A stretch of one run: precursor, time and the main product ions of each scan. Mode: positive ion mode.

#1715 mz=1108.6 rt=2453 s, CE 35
627.5 26
644.3 76
763.5 16
781.3 14
823.5 16
829.6 16
882.4 38
932.4 24
937.4 21
954.2 11
993.7 20
1072.2 18
1073.5 19
1080.6 18
1086.8 18
1089.7 49
1090.7 97
1091.7 100

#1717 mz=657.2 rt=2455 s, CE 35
204.1 38
274.1 14
292.1 15
365.6 9
366.2 100
537.2 15
543.1 5
563.1 9
612.6 9
613.2 6
620.5 7
621.2 9
628.4 6
637.3 8
638.0 8
638.7 54
639.4 36
640.3 10

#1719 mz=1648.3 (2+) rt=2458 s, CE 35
1042.4 4
1171.6 4
1283.1 4
1283.7 20
1324.9 10
1327.5 6
1357.8 17
1358.7 4
1375.5 4
1376.2 13
1376.9 4
1385.0 100
1486.2 10
1486.8 7
1558.6 8
1567.5 35
1571.6 5
1591.1 6

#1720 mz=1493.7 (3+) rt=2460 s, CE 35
1054.9 14
1221.1 12
1325.6 28
1326.6 15
1384.9 48
1385.6 20
1396.4 20
1397.2 29
1450.8 16
1459.0 31
1475.8 48
1476.9 52
1729.5 17
1831.0 40
1831.9 30
1911.9 100
1912.7 70
1976.9 16

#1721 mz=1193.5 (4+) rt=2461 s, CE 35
837.4 8
939.4 8
1007.4 7
1092.8 13
1131.9 10
1140.7 9
1148.5 9
1149.7 36
1157.8 15
1160.4 8
1165.1 9
1165.8 11
1169.2 15
1175.1 45
1175.8 100
1176.7 26
1342.5 8
1372.0 13

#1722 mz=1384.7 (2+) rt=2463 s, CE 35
757.3 13
1042.6 28
1121.2 18
1171.4 12
1190.6 13
1270.5 17
1274.4 53
1283.1 100
1318.0 12
1324.7 19
1327.1 42
1339.8 12
1357.1 12
1357.7 62
1365.5 20
1366.5 51
1470.8 18
1571.6 19

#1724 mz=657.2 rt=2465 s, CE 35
204.1 23
274.1 13
292.1 15
366.2 85
534.9 7
536.8 20
557.1 7
562.9 20
563.9 9
599.0 9
613.1 12
620.6 12
621.4 11
628.3 9
637.0 12
638.1 25
639.1 100
640.6 8

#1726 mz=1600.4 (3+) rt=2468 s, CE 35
1284.4 25
1384.9 25
1397.1 25
1406.0 30
1454.1 21
1486.6 22
1494.5 19
1503.4 100
1536.6 23
1556.7 27
1578.7 22
1582.8 42
1583.4 20
1831.5 36
1844.8 19
1912.4 70
1926.3 85
1990.8 26

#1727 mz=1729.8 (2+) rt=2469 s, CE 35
757.2 4
977.6 4
1190.9 5
1208.4 5
1279.7 8
1283.1 15
1324.6 5
1357.6 20
1376.0 14
1384.6 100
1465.7 12
1486.2 13
1567.2 9
1591.0 4
1639.1 13
1648.2 57
1688.8 8
1711.3 5

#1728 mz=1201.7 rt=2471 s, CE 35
758.5 15
826.6 17
836.9 18
932.6 24
940.5 17
951.3 23
1027.6 16
1045.1 16
1045.8 26
1123.5 15
1141.7 38
1157.9 23
1165.8 21
1166.7 21
1171.7 33
1183.2 37
1183.9 100
1184.7 44

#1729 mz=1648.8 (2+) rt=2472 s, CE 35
1042.9 4
1274.7 4
1283.2 10
1324.8 3
1336.9 5
1357.7 14
1358.8 4
1375.8 17
1384.8 100
1486.2 13
1558.1 4
1559.0 5
1562.1 3
1567.4 28
1572.0 3
1591.9 3
1620.9 8
1630.5 7

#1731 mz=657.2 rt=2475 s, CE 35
204.0 13
274.0 8
292.1 5
366.1 39
521.0 6
534.9 9
536.9 19
562.9 16
601.6 5
611.4 6
612.8 12
613.8 9
620.4 6
621.2 14
629.3 7
636.9 11
639.0 100
647.5 5

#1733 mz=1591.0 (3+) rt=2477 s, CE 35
1320.4 24
1355.4 37
1388.0 36
1448.8 24
1468.3 44
1542.0 62
1545.1 25
1554.7 44
1563.0 75
1564.9 58
1569.2 67
1570.4 51
1572.5 100
1603.0 45
1724.3 26
1761.2 42
1763.3 37
1942.2 28

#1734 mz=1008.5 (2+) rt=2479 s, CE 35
758.5 28
780.2 21
836.9 100
845.6 32
932.5 75
933.6 28
951.1 80
951.8 70
971.6 48
972.5 22
990.7 53
991.7 26
1045.7 70
1046.7 24
1084.5 40
1201.7 57
1202.8 34
1314.8 20

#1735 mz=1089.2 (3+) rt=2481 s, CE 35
901.6 22
933.5 21
965.9 20
1013.1 20
1016.2 51
1070.8 72
1071.7 35
1072.8 20
1187.0 30
1187.7 20
1194.6 50
1251.6 31
1252.3 30
1323.8 21
1333.5 100
1397.5 20
1454.5 45
1519.1 21

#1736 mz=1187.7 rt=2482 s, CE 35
758.4 11
812.5 11
845.7 7
1030.6 9
1031.6 16
1072.8 7
1109.7 11
1126.2 7
1127.8 28
1143.6 37
1151.7 10
1152.8 12
1157.9 21
1164.7 11
1168.8 18
1169.7 100
1170.7 32
1172.9 7

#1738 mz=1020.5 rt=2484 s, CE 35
407.3 6
536.5 9
614.2 7
649.5 10
726.3 7
727.3 6
743.6 10
744.4 11
761.4 8
839.4 5
856.6 7
857.6 13
874.4 9
985.6 8
1001.1 5
1001.9 7
1002.7 23
1003.6 100

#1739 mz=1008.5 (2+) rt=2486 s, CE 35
758.5 25
836.6 41
837.2 42
845.5 25
932.6 63
942.5 26
951.4 100
952.2 19
971.6 42
972.6 21
990.8 44
991.7 30
1045.6 62
1046.7 21
1084.6 27
1201.7 49
1202.9 18
1314.7 19

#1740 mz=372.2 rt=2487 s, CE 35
225.1 9
226.1 10
243.0 47
308.1 6
319.1 6
320.2 5
326.0 5
328.0 5
329.0 6
330.9 6
336.2 6
337.2 31
338.1 7
343.1 5
344.2 6
353.3 17
354.1 100
355.1 82

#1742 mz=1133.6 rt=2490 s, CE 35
857.5 21
874.4 16
959.2 13
970.4 22
1018.7 12
1071.1 25
1088.7 18
1094.9 11
1096.9 12
1097.8 18
1110.7 16
1111.9 12
1112.8 12
1114.4 40
1115.4 100
1116.6 31
1117.4 14
1118.4 35

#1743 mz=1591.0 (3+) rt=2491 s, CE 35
997.1 27
1044.7 50
1048.0 33
1075.6 34
1394.2 35
1476.4 30
1519.0 50
1553.2 25
1554.6 80
1555.9 69
1558.7 29
1561.1 100
1572.8 34
1681.6 37
1806.1 49
1823.4 43
1868.6 45
1944.4 55

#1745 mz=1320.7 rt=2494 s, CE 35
690.5 4
707.4 5
756.3 6
910.3 11
928.4 6
946.6 4
1117.6 5
1134.5 5
1211.6 10
1229.7 51
1274.7 4
1276.7 68
1284.9 7
1285.8 7
1290.7 39
1302.0 19
1302.7 100
1303.8 32

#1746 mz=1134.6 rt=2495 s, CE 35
547.5 6
630.3 6
707.4 7
743.4 8
760.3 7
818.5 9
873.5 7
1025.6 8
1043.6 39
1089.9 6
1090.6 46
1098.7 10
1099.6 22
1100.7 17
1104.8 9
1115.5 14
1116.5 100
1117.6 60

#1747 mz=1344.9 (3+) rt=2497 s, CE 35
580.4 29
841.5 44
1011.6 31
1068.5 48
1100.2 28
1172.3 81
1300.8 31
1321.0 25
1325.0 61
1326.9 97
1327.7 100
1328.7 38
1468.1 26
1503.3 27
1511.9 49
1690.9 25
1727.4 33
1729.6 42

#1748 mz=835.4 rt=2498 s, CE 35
556.4 4
712.9 3
720.6 5
726.4 5
744.5 4
757.4 4
790.9 5
791.8 3
798.6 7
799.5 6
800.4 7
801.5 3
806.8 3
814.8 6
816.6 21
817.4 100
818.4 90
819.7 5

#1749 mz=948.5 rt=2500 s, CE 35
857.5 14
903.4 6
904.5 19
912.4 10
913.6 11
914.7 9
915.8 7
917.1 7
918.2 9
921.7 9
923.9 13
924.7 18
925.8 9
929.3 10
930.3 100
931.3 26
932.4 8
933.3 57

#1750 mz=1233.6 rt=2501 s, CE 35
842.0 8
859.4 6
1059.2 7
1118.6 9
1142.7 21
1152.8 7
1169.1 12
1169.8 100
1189.6 33
1197.0 16
1198.2 12
1202.2 6
1203.6 8
1204.8 8
1214.3 13
1215.0 25
1215.6 66
1216.6 35

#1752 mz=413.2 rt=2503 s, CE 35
186.1 13
200.0 43
214.0 10
228.1 9
285.1 8
297.1 11
299.2 10
314.1 11
324.1 27
327.0 37
342.1 81
368.2 15
369.1 6
384.4 14
385.2 29
394.6 29
395.2 68
396.2 100

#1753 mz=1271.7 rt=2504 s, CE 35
659.3 5
682.3 5
753.3 4
770.5 4
884.5 5
899.5 4
900.6 10
923.4 15
941.4 5
994.4 11
1012.6 8
1107.6 5
1125.7 6
1142.7 3
1235.7 6
1236.7 4
1253.1 25
1253.7 100

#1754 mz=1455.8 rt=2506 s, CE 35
624.3 38
659.5 48
669.4 29
797.3 26
900.6 55
994.4 36
1012.4 56
1068.6 38
1083.6 27
1107.4 49
1125.6 92
1142.5 63
1178.5 47
1196.5 90
1309.6 65
1436.8 29
1437.7 100
1438.7 64

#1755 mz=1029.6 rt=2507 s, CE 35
440.3 6
568.2 6
624.3 7
641.9 4
659.7 6
681.3 22
699.4 6
735.4 6
752.4 18
753.4 7
770.4 16
865.5 8
883.5 10
900.6 7
993.4 5
1010.7 10
1011.6 100
1012.6 12

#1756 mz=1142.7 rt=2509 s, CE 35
659.3 26
681.3 18
699.4 18
735.3 18
752.4 21
770.4 31
812.5 24
838.4 17
848.4 19
865.5 43
866.5 24
883.5 64
900.5 100
978.5 27
996.5 40
1123.8 40
1124.5 92
1125.5 49

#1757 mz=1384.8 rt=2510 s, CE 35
624.2 28
659.5 36
666.4 22
883.6 23
941.4 24
997.4 26
1012.5 37
1036.7 26
1054.6 33
1107.3 46
1125.6 83
1142.9 33
1238.5 38
1348.8 33
1353.5 24
1365.7 50
1366.7 100
1367.7 31

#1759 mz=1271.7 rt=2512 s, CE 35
659.6 6
681.3 4
682.1 4
770.4 4
884.5 5
900.6 7
923.5 15
994.4 11
995.4 5
1012.7 8
1029.5 4
1107.4 5
1125.5 8
1235.4 6
1236.7 4
1253.1 30
1253.8 100
1254.7 7

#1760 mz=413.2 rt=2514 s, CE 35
186.1 10
200.0 30
285.1 8
297.2 8
299.2 24
314.3 10
324.1 21
327.1 32
342.1 63
367.1 9
368.1 16
369.0 9
377.0 9
384.2 23
385.2 34
394.5 31
395.2 100
396.2 87

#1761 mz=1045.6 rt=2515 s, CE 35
521.3 4
741.5 6
758.5 14
827.6 4
845.5 8
983.6 5
997.6 6
1001.6 22
1009.0 8
1009.7 12
1010.7 5
1015.7 32
1018.0 4
1023.4 5
1026.2 7
1027.5 100
1028.7 37
1030.1 5

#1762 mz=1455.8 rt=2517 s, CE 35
900.6 33
1012.5 32
1067.5 18
1083.4 22
1125.5 45
1142.6 19
1161.3 18
1178.6 24
1196.8 63
1395.2 19
1401.9 21
1415.2 60
1420.8 21
1423.7 100
1424.7 22
1437.1 63
1437.8 78
1438.8 36

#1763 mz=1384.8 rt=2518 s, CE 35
624.5 13
659.4 19
726.5 12
795.3 14
866.5 14
883.6 12
900.6 16
1054.6 17
1107.5 18
1125.5 38
1142.7 32
1220.5 12
1238.7 14
1275.1 14
1348.7 29
1365.9 35
1366.9 100
1367.8 54

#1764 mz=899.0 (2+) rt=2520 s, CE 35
659.4 36
844.7 19
863.1 30
867.2 21
876.8 25
878.9 21
880.3 100
880.9 81
881.5 50
1010.5 31
1029.7 31
1138.4 28
1142.6 19
1225.6 23
1353.6 21
1466.7 44
1537.7 44
1651.0 29

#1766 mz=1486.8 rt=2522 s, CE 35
1054.6 5
1118.6 3
1405.0 3
1405.8 6
1422.8 100
1468.8 3
1469.8 4

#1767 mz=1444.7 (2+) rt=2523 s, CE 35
1118.5 8
1233.6 12
1331.4 9
1338.2 9
1368.5 8
1384.5 9
1385.6 18
1402.5 29
1403.5 9
1412.9 8
1422.7 18
1426.6 9
1427.5 10
1486.7 100
1487.7 18
1557.8 24
1628.8 8
1742.9 8

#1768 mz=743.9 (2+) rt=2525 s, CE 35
369.2 15
436.2 9
482.3 8
486.3 11
550.3 31
663.4 33
703.4 19
712.0 100
725.3 22
726.2 22
735.0 9
776.4 15
824.5 8
904.5 14
937.5 14
941.6 8
1005.5 26
1118.6 16

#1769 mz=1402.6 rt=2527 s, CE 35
1042.7 11
1189.8 9
1323.7 11
1336.6 10
1349.6 9
1353.5 23
1354.6 18
1357.6 15
1365.6 15
1366.6 49
1367.5 24
1368.5 18
1371.0 9
1371.6 40
1372.6 33
1383.5 60
1384.4 100
1385.5 26

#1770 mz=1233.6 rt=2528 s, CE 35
1054.6 5
1118.6 5
1152.2 2
1152.8 4
1169.8 100
1214.6 4
1215.5 8
1216.4 7

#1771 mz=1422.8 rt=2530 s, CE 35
1054.6 72
1248.6 7
1276.5 7
1344.5 9
1360.6 7
1374.7 12
1377.8 9
1378.8 23
1385.6 8
1386.6 36
1387.5 25
1388.7 11
1391.5 11
1392.6 22
1403.0 17
1403.8 60
1404.7 100
1405.7 70

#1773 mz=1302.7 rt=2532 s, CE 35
559.4 51
595.3 61
708.2 90
726.4 46
744.3 32
759.6 100
839.4 48
857.3 45
910.4 35
926.3 33
987.6 96
1021.5 26
1039.4 59
1057.4 54
1102.6 28
1138.4 29
1156.5 29
1284.7 75

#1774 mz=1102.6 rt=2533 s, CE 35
446.2 41
526.1 36
544.1 43
559.4 47
611.3 32
657.2 38
710.3 35
728.4 53
759.5 100
839.4 50
843.4 23
857.4 72
938.4 30
956.5 38
987.6 60
1083.7 23
1084.6 66
1085.6 57

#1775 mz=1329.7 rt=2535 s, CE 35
559.3 15
736.3 12
753.4 11
759.5 23
771.4 8
867.4 8
884.4 10
938.4 11
955.5 9
987.6 31
1066.7 10
1067.4 8
1084.5 24
1102.5 9
1183.6 16
1310.7 32
1311.9 36
1312.7 100

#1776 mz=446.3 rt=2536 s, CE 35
129.0 4
130.0 2
147.0 10
183.1 5
201.1 10
228.1 12
229.1 3
246.1 100
300.1 3
357.2 3
402.0 3
403.1 3
410.2 3
411.3 2
418.6 2
428.0 21
429.1 8

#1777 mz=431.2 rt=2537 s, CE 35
201.0 17
203.0 93
229.1 13
298.1 5
316.1 15
317.0 5
326.1 7
342.9 6
344.1 9
345.1 4
385.2 4
387.0 7
395.2 6
402.4 4
403.2 6
412.4 31
413.2 100
414.1 8

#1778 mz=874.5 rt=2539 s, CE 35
298.1 19
357.3 22
367.1 23
446.2 31
496.1 21
559.4 19
611.3 53
629.3 54
710.3 23
759.0 17
759.6 89
827.8 21
838.3 22
855.2 58
855.9 78
856.6 100
857.6 27
859.2 18

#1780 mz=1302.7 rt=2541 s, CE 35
559.5 18
595.1 36
708.3 47
726.3 33
744.3 24
759.4 78
857.5 24
910.4 35
987.6 76
1039.4 40
1057.4 25
1138.6 19
1156.6 18
1266.6 18
1272.0 19
1283.7 55
1284.6 100
1285.6 31

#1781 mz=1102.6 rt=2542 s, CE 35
446.3 21
526.2 21
544.2 16
559.4 16
639.6 14
710.3 27
728.3 18
744.4 15
759.4 52
839.4 32
857.5 37
956.3 22
987.6 40
1037.6 18
1066.1 16
1083.4 26
1084.4 100
1085.5 31

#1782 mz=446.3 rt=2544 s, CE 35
130.1 3
147.1 13
183.2 4
201.1 9
228.2 14
246.2 100
357.2 2
375.2 3
400.1 3
402.1 6
403.0 8
410.4 5
411.4 3
418.1 3
427.5 10
428.3 26
429.1 15
437.0 4

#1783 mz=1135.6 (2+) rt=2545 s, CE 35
625.4 3
827.6 3
867.5 2
992.0 4
992.6 3
1001.2 100
1012.5 2
1050.7 13
1258.6 6
1414.7 7
1415.7 2
1485.8 3
1653.8 13
1654.9 7
1740.8 5
1741.8 2

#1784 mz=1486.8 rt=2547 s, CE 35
625.4 3
867.4 4
1054.7 6
1118.5 3
1143.6 16
1144.6 7
1404.8 3
1405.8 6
1422.8 100
1467.8 7
1468.8 8
1469.9 4

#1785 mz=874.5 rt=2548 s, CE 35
429.1 15
446.4 12
611.2 25
629.3 31
710.3 17
728.2 14
759.6 48
780.7 13
827.9 16
828.8 16
837.7 25
838.8 15
847.0 12
853.8 16
854.8 21
855.8 100
856.7 70
857.6 28

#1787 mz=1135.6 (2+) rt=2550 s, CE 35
617.3 2
625.4 3
827.7 3
871.0 2
992.3 7
1001.2 100
1050.7 13
1258.6 5
1414.7 6
1415.8 2
1485.7 3
1653.8 14
1654.9 7
1740.9 4

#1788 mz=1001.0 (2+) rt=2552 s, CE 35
625.4 39
754.4 33
827.5 96
862.1 53
867.4 36
871.0 48
954.8 17
978.4 21
982.3 41
983.0 38
985.5 26
1143.6 60
1258.7 88
1357.7 19
1414.6 100
1485.8 46
1653.8 80
1740.9 21

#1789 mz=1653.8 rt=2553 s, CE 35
607.5 3
625.5 13
754.2 3
867.5 15
1125.6 7
1143.6 100
1241.0 3
1241.8 3
1258.7 4
1414.6 5
1485.9 12
1566.8 3
1593.6 5
1617.8 6
1619.0 6
1623.6 4
1635.7 48
1636.9 4

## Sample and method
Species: Homo sapiens
Mass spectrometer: Thermo LTQ XL
Fraction: gel slice 2
Treatment: exercise on treadmill
Material: sweat
Method: gel loaded with 175ug_Peptide
This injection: chromatography: Reversed phase; Easy-Spray PepMap 50µm x 150µm, 100Å, 2µm
Data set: The in-gel proteomic characterization of exercise-induced sweat - (part III)
